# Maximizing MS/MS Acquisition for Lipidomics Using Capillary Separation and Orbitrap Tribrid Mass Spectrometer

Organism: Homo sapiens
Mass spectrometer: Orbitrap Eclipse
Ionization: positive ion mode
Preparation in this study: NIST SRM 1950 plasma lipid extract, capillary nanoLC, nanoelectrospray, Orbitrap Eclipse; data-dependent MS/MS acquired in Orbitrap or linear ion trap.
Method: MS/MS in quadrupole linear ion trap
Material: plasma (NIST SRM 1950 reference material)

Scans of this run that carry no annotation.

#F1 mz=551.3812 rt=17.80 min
492.325	999
104.066	669
551.374	528
239.118	138
184.113	109
240.016	87
221.049	80
86.024	77
146.924	76
222.012	73
225.091	64
346.377	62
370.187	49
533.442	46

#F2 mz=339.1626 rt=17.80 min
283.265	999
69.019	987
83.063	942
57.017	931
95.132	809
81.088	705
121.095	543
109.134	537
135.052	483
54.967	440
67.036	372
111.112	354
71.057	339
265.216	333

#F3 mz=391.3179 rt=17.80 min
148.981	999
335.229	166
71.077	149
56.981	148
167.048	88
373.285	42
95.094	41
81.089	37
109.022	26
123.147	24
251.036	21

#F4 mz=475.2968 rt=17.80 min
363.219	999
307.078	403
419.300	193
251.067	100
457.342	46

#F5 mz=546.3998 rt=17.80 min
159.082	999
411.426	887
160.012	423
489.357	386
104.093	332
161.037	307
184.155	262
410.377	251
409.343	205
530.370	96
488.336	83
105.143	66
295.320	62
294.231	44

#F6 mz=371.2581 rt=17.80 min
57.014	999
129.015	615
285.014	575
111.024	511
315.238	405
72.994	369
259.097	340
101.125	313
147.061	299
91.027	286
355.034	204
71.069	136
301.074	125
149.020	121

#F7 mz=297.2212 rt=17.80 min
283.090	999
281.069	785
227.008	419
133.109	297
225.052	284
54.939	268
81.061	232
73.062	217
91.034	211
56.998	207
279.179	191
68.967	187
267.009	186
265.068	156

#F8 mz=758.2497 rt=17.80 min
184.025	999
280.242	298
299.071	157
358.983	70
415.053	57
95.064	53
355.050	44
83.073	40
148.985	35
86.074	34
109.012	32
552.877	30
429.185	29
166.969	28

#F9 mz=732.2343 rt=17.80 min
255.210	999
95.120	794
254.317	711
237.236	600
211.254	536
184.042	529
210.227	519
80.990	518
236.214	438
109.079	424
97.092	296
68.941	261
98.110	251
123.086	250

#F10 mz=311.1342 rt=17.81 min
56.989	999
238.963	672
255.119	534
221.096	468
225.118	257
83.065	199
199.043	190
71.045	186
293.192	186
69.026	185
97.070	169
95.107	149
72.944	146
80.986	138

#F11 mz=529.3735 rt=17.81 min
184.076	999
104.111	754
511.454	184
86.112	56
159.098	46
409.381	32
346.400	31
258.046	23

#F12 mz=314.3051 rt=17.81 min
286.249	999
90.959	700
225.093	616
54.897	488
296.353	478
56.979	399
92.037	384
148.969	319
81.042	305
149.896	218
71.011	139
258.192	122
268.263	92
58.012	86

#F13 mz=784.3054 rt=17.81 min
267.287	999
184.080	228
310.319	215
306.262	115
95.023	46
85.045	23
267.806	22
123.166	20
100.054	20

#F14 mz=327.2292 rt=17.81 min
99.030	999
88.047	676
57.061	576
95.036	474
85.089	287
81.011	280
71.074	275
309.216	272
233.065	270
271.132	256
89.081	241
175.009	226
66.971	201
153.023	194

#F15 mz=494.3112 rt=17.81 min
184.078	999
104.083	806
476.369	228
291.083	82
365.183	70
235.112	66
361.110	59
56.889	58
86.038	57
187.070	55
85.053	41
283.180	35
458.315	35
477.302	34

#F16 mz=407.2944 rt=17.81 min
295.173	999
351.221	556
131.033	228
56.996	178
271.220	158
187.114	155
243.226	145
239.098	100
135.111	94
257.091	85
389.266	46
215.133	42
267.194	36
323.264	30

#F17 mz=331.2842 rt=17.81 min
56.963	999
95.099	714
99.041	584
275.092	581
71.028	568
313.260	543
85.117	470
83.074	435
81.105	423
109.110	405
108.079	250
69.019	222
123.162	204
67.015	177

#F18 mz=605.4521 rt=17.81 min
325.236	999
183.984	104
587.339	35
185.044	27
569.468	21

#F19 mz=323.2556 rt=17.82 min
56.982	999
267.144	679
211.124	582
95.119	293
109.100	254
305.152	252
68.957	163
83.086	162
133.062	138
161.077	131
249.208	122
97.113	107
227.092	100
253.046	100

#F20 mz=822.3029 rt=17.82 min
340.408	999
623.545	283
284.234	163
202.160	115
123.106	95
283.332	87
402.136	84
366.329	47
81.018	39
102.095	30
705.613	28
84.100	27
324.204	27
583.531	26

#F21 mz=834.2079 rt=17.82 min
354.804	999
81.000	984
109.056	647
184.042	569
241.290	535
95.002	512
210.138	504
123.136	405
211.108	386
83.038	340
154.126	334
599.039	315
97.107	302
238.209	296

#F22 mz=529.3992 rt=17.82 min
184.050	999
510.402	175
312.840	77
86.111	62
105.089	50
258.113	40
88.104	38
312.243	36
123.166	34
387.242	33
475.394	31
340.360	30
133.079	30
345.388	29

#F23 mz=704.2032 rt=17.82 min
184.095	999
226.203	190
109.134	169
95.118	153
208.172	121
81.084	68
67.013	56
123.085	52
83.029	47
184.941	45
182.109	43
98.048	33
97.113	31
244.218	31

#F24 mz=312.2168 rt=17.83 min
74.026	999
283.213	853
202.123	773
57.034	575
102.124	379
144.951	329
84.060	307
57.973	281
123.119	274
240.013	203
249.164	185
222.215	178
81.043	177
95.056	149

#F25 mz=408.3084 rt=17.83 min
353.291	999
97.093	652
83.088	609
69.079	568
81.085	512
293.275	503
109.066	420
57.022	362
111.066	290
135.099	284
123.075	277
121.087	254
67.049	229
253.117	222

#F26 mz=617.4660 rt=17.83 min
454.330	999
184.055	875
442.331	402
185.025	281
453.375	279
582.368	180
95.002	164
142.056	160
344.159	149
337.243	140
339.210	140
599.605	139
186.111	138
343.154	137

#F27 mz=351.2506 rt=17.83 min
295.152	999
131.002	735
187.090	477
56.967	473
239.107	257
95.086	155
109.138	114
81.054	112
68.975	109
123.079	101
333.267	96
83.064	93
121.028	78
100.997	76

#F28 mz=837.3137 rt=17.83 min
356.696	999
184.057	526
95.054	459
81.094	452
596.874	404
657.028	343
384.759	329
109.108	299
436.450	255
490.380	197
240.153	196
279.977	192
149.042	188
615.064	187

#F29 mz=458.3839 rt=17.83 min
203.095	999
127.145	513
185.077	254
139.075	123
308.360	70
121.086	59
56.972	53
315.151	38
181.113	35
83.070	25
111.092	24
423.247	21
149.058	21
81.057	20

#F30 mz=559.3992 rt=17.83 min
148.972	999
167.024	223
83.072	130
245.290	125
95.077	94
69.052	87
81.088	80
426.359	80
541.430	78
263.249	74
111.056	73
447.301	68
123.030	65
147.012	55

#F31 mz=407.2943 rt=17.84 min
250.183	999
80.969	893
296.152	617
352.254	411
221.164	348
94.016	288
295.197	247
150.111	201
56.999	198
178.074	198
164.122	187
266.172	157
206.152	155
130.998	148

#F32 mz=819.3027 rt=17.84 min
306.170	999
280.287	581
324.248	440
288.151	141
155.072	123
95.067	116
183.972	113
263.137	113
784.361	110
127.057	90
222.095	76
96.003	66
377.250	65
465.425	62

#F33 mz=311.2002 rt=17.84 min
239.077	999
221.063	793
56.981	552
225.079	396
255.132	312
69.027	215
73.029	179
83.069	161
71.045	158
91.090	149
293.127	145
95.028	130
85.107	121
199.057	121

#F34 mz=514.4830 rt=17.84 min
372.401	999
88.030	227
370.388	216
311.296	150
369.417	120
106.131	54
458.264	29
100.057	25
74.066	22
313.247	22
329.405	22
73.083	21

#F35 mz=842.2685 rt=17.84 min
754.290	999
782.256	299
740.268	205
768.206	117
824.311	109
770.246	95
726.174	65
612.258	43
125.012	36
123.076	35
668.052	34
557.003	32
756.192	23
712.079	23

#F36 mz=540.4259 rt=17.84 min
340.349	999
540.419	686
123.109	156
184.030	134
104.097	124
283.285	114
487.440	89
522.393	73
185.095	61
133.019	54
186.058	49
89.020	49
300.324	41
105.112	36

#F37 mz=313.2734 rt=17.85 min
91.022	999
225.125	608
54.930	545
92.048	532
148.970	379
81.073	368
150.019	284
286.267	248
57.000	243
296.334	112
71.071	90
85.080	82
99.106	73
258.186	59

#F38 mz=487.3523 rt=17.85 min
487.347	999
346.317	804
102.114	183
174.132	158
146.965	142
315.252	142
431.222	85
341.253	83
469.266	80
61.943	63
202.040	59
339.162	57
345.958	54
375.184	53

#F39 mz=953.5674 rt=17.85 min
511.403	999
184.121	848
725.378	577
493.230	502
337.237	494
590.321	449
103.987	436
218.066	416
621.221	397
473.196	383
835.431	364
829.242	360
706.670	355
393.037	354

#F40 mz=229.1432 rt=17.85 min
100.053	999
68.972	276
109.100	170
114.131	160
54.901	146
107.974	144
67.021	135
96.110	101
115.087	97
83.014	94
80.936	94
88.109	78
97.058	77
150.978	74

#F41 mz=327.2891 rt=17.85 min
88.008	999
98.996	681
57.055	511
89.073	413
233.089	327
95.043	309
71.034	227
271.158	202
81.070	191
123.142	184
84.988	184
251.001	183
67.022	180
109.088	176

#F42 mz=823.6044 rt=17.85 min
340.311	999
623.582	284
284.192	134
202.146	109
123.119	92
283.278	86
402.276	83
366.367	57
422.433	35
324.251	33
84.044	30
166.164	27
705.596	26

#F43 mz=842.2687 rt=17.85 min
755.279	999
783.338	235
741.343	156
754.277	145
825.332	135
769.319	132
727.254	55
740.244	42
125.110	38
122.931	35
797.221	30
771.043	27
626.961	25
757.213	24

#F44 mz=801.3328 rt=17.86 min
280.281	999
306.254	435
324.313	352
282.255	283
284.231	279
238.223	248
240.218	222
224.256	220
268.224	179
270.165	174
226.279	132
95.068	92
263.332	75
154.140	73

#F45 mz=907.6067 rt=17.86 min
465.320	999
184.024	495
465.788	200
88.058	149
325.376	117
429.426	97
221.004	91
355.242	70
804.387	64
519.959	57
889.459	55
430.248	55
283.155	54
166.932	49

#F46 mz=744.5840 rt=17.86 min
184.042	999
266.254	424
132.940	248
248.138	148
185.003	141
109.102	125
85.048	118
95.110	114
177.003	113
135.151	107
119.110	105
149.070	104
561.612	104
82.969	103

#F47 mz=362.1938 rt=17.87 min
306.070	999
264.026	847
305.212	418
262.991	385
252.040	316
56.988	256
95.106	201
123.046	201
251.103	172
334.124	162
320.166	144
232.113	133
304.855	126
81.099	123

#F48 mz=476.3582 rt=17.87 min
239.026	999
224.986	895
381.340	877
299.028	795
369.130	789
221.108	730
295.132	665
148.991	587
167.015	550
339.310	183
117.070	172
226.990	155
72.995	148
312.993	147

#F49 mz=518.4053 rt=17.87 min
159.040	999
381.368	899
459.292	305
104.138	199
518.398	108
265.210	78
313.266	66
315.354	65
483.398	40
227.104	35
245.212	33
501.445	30
56.972	28
86.118	27

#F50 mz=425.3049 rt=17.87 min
369.311	999
67.003	930
389.368	763
313.167	688
56.987	646
195.093	590
95.046	583
109.116	547
85.081	543
149.036	407
139.055	373
215.110	366
69.025	361
71.006	354

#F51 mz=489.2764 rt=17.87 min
415.198	999
359.152	670
471.275	281
303.091	181
433.290	116
105.027	73
283.147	69
454.332	61
419.087	60
122.996	58
411.121	53
401.000	46
300.316	39
348.322	32

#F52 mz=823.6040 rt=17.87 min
341.336	999
340.342	849
342.369	404
625.563	388
624.506	242
284.224	204
202.115	152
184.088	151
285.158	146
122.967	110
283.310	82
367.422	78
707.631	74
403.243	66

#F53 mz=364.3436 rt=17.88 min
149.001	999
56.974	441
251.013	194
307.119	102
95.075	70
121.079	66
345.282	65
81.049	56
271.303	55
70.944	55
96.984	55
122.990	52
135.112	50
83.036	50

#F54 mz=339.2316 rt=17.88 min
283.174	999
69.054	300
97.095	292
56.902	277
83.073	256
95.051	254
81.069	198
121.075	148
109.086	140
135.111	136
54.953	120
67.033	107
71.063	104
149.110	95

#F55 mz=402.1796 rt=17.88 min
98.995	999
226.023	477
296.114	470
99.978	389
225.008	362
240.087	338
221.086	265
171.093	245
347.239	235
222.135	231
300.016	210
239.082	209
314.218	202
91.064	149

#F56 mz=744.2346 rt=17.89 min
266.197	999
620.850	631
538.986	504
184.001	440
511.908	338
628.036	264
252.179	256
496.862	242
95.043	207
454.799	165
470.047	162
223.260	151
81.043	112
248.275	103

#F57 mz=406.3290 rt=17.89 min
360.355	999
283.331	359
350.187	211
299.167	111
149.027	69
81.047	60
123.082	55
388.242	53
71.057	52
300.955	48
72.966	48
284.800	45
95.131	42
223.000	42

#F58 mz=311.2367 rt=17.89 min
239.034	999
221.109	786
225.008	454
57.027	290
69.092	187
90.970	177
111.089	172
72.991	163
71.069	154
83.087	153
293.233	143
255.049	141
85.033	123
81.113	117

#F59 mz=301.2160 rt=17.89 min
255.190	999
283.118	904
109.034	764
133.063	687
241.960	646
69.020	561
147.083	519
54.955	491
245.168	490
217.001	486
56.993	468
71.102	458
95.040	427
189.057	422

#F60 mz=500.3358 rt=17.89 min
315.337	999
314.322	294
445.299	98
159.021	22
371.207	22
381.269	20

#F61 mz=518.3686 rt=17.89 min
314.385	999
500.358	246
443.260	186
387.221	140
461.255	68
405.179	67
187.073	30
331.113	24
167.033	22

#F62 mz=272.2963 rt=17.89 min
121.071	999
135.042	582
81.009	546
83.029	543
254.234	540
97.135	459
95.072	420
56.985	363
66.986	331
57.967	329
69.010	316
111.094	303
149.062	295
109.098	284

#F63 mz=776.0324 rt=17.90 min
510.964	999
716.032	654
468.822	619
542.931	586
426.792	580
514.873	577
384.830	533
578.980	493
483.872	386
606.043	347
527.052	286
564.871	231
441.722	230
591.895	197

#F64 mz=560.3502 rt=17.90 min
431.209	999
501.386	984
104.122	573
487.319	567
375.172	529
319.127	86
88.060	72
543.339	70
86.103	62
146.839	43
355.342	41
431.906	25
142.035	25
500.859	22

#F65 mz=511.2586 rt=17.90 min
105.094	999
184.054	365
493.325	217
185.019	129
125.046	85
60.010	63
437.284	54
87.118	32
75.043	26
70.995	25
455.291	22
56.971	21
385.072	21
85.032	21

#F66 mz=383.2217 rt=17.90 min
365.283	999
337.251	899
309.268	816
339.212	755
323.338	498
283.183	481
95.046	387
327.185	362
57.001	346
81.076	237
322.966	194
97.032	189
159.100	188
271.204	182

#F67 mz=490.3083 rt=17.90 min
417.191	999
473.315	803
416.219	364
99.047	314
455.386	288
472.314	278
361.137	232
349.256	208
360.083	149
434.270	139
419.921	119
304.042	78
359.001	77
327.186	74

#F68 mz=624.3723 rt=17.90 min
239.073	999
225.010	693
221.085	661
295.041	657
299.062	384
369.095	300
341.375	279
166.988	204
148.983	203
340.325	187
226.970	100
202.048	90
577.456	88
73.003	80

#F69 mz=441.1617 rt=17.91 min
385.223	999
98.988	348
159.014	199
381.296	189
203.186	117
352.096	102
341.337	85
109.079	82
57.022	81
121.160	68
83.029	57
69.041	56
357.228	53
111.037	52

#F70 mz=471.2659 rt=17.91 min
359.178	999
415.264	630
303.091	406
453.270	194
104.964	150
371.347	133
56.970	122
102.025	110
435.361	104
234.953	100
123.009	98
83.078	93
408.247	90
95.038	87

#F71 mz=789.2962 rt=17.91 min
184.021	999
86.018	439
68.968	366
490.265	277
239.201	261
311.332	260
293.128	230
81.014	225
553.559	218
82.966	193
85.083	190
267.195	188
445.276	178
265.896	175

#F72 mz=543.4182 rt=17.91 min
375.103	999
431.250	884
543.426	661
319.067	352
184.041	300
104.139	277
487.250	149
525.385	130
484.222	75
441.339	72
483.165	41
413.175	40
343.388	37
174.101	35

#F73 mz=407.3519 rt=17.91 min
361.302	999
351.293	974
389.385	822
95.124	725
109.100	562
135.048	486
81.022	474
295.173	468
83.007	413
56.904	407
123.113	400
121.119	389
284.233	387
69.013	302

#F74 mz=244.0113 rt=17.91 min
83.074	999
54.987	721
73.069	200
159.917	172
163.137	104
97.029	102
215.962	99
81.046	88
69.026	73
95.066	70
121.072	66
107.079	65
85.002	61
93.040	57

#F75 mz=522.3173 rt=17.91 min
184.058	999
104.110	679
504.398	160
86.104	51
339.327	26

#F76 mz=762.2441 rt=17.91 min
252.178	999
298.234	705
238.186	395
254.197	353
262.185	265
280.289	261
183.984	226
284.176	196
579.371	193
95.052	193
240.102	153
112.009	146
196.211	146
300.933	145

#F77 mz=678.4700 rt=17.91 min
184.080	999
185.052	146
661.531	59
619.477	26
505.318	24
86.045	24

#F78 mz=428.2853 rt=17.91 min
203.123	999
204.083	634
139.127	286
185.104	245
71.040	193
140.069	152
186.136	142
121.136	114
56.929	108
122.074	65
72.092	47
81.038	41
97.072	34
57.993	28

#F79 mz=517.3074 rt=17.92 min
314.349	999
443.243	359
387.235	272
500.331	258
405.199	156
461.296	147
499.298	46
331.155	45
186.965	26
225.149	25
349.147	24
313.900	22
221.092	22

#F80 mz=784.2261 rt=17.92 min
267.299	999
310.349	413
306.314	315
184.053	255
95.067	100
109.119	79
80.996	47
86.071	30
97.103	27
122.994	27
137.111	26
267.716	25
263.171	24
766.269	24

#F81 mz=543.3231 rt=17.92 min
375.107	999
431.236	980
319.002	412
184.073	314
525.340	250
104.035	232
342.385	151
487.220	144
343.344	138
484.395	90
441.365	79
123.146	69
340.267	63
483.380	59

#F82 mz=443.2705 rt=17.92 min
387.270	999
239.062	314
221.091	214
331.175	213
203.115	186
298.936	101
148.957	85
69.043	72
167.058	70
119.118	52
72.989	41
95.082	39
285.042	38
139.114	32

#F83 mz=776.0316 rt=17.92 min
509.914	999
467.840	790
577.998	734
513.786	558
715.059	531
541.880	496
605.083	443
482.819	414
383.706	373
525.973	343
590.947	323
425.734	301
440.673	270
426.136	233

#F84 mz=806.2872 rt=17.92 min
310.244	999
184.105	680
292.281	469
266.328	456
97.129	426
788.305	412
489.985	412
284.310	346
81.066	340
83.058	325
95.100	323
109.023	294
534.057	266
770.294	239

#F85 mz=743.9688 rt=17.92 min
538.944	999
511.879	834
266.244	686
412.748	535
620.965	521
496.774	439
620.515	368
252.125	304
454.814	289
427.665	282
454.432	197
399.736	194
578.908	170
525.932	168

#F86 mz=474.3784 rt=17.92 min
418.247	999
439.285	483
362.228	412
327.288	407
313.215	311
325.301	217
201.044	212
417.308	202
361.242	196
81.021	106
245.116	101
187.059	96
306.027	91
305.088	81

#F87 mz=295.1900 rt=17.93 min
225.091	999
91.083	222
73.032	213
226.979	179
57.001	116
95.090	50
221.153	40
239.102	40
80.992	37
277.201	35
83.112	32
109.100	31
71.013	28
123.106	28

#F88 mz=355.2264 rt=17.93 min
284.953	999
91.006	711
73.068	639
56.990	252
269.006	174
95.092	151
337.341	125
81.083	100
123.120	99
267.199	92
83.109	88
71.069	82
249.116	75
68.992	71

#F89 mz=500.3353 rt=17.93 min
316.375	999
315.333	781
88.072	348
133.073	293
314.235	259
446.396	245
467.303	227
159.016	206
361.183	165
71.004	138
119.057	123
484.526	115
443.352	115
120.965	109

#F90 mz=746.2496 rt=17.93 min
269.263	999
268.230	634
95.119	302
109.110	207
83.032	156
81.063	131
208.186	85
68.942	80
207.224	76
96.135	68
151.124	60
124.133	58
137.134	57
251.186	56

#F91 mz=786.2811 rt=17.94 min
308.219	999
184.044	700
290.242	367
127.117	177
109.065	113
95.097	110
81.062	95
154.115	85
69.040	81
168.043	72
83.082	62
139.988	56
210.065	49
208.117	47
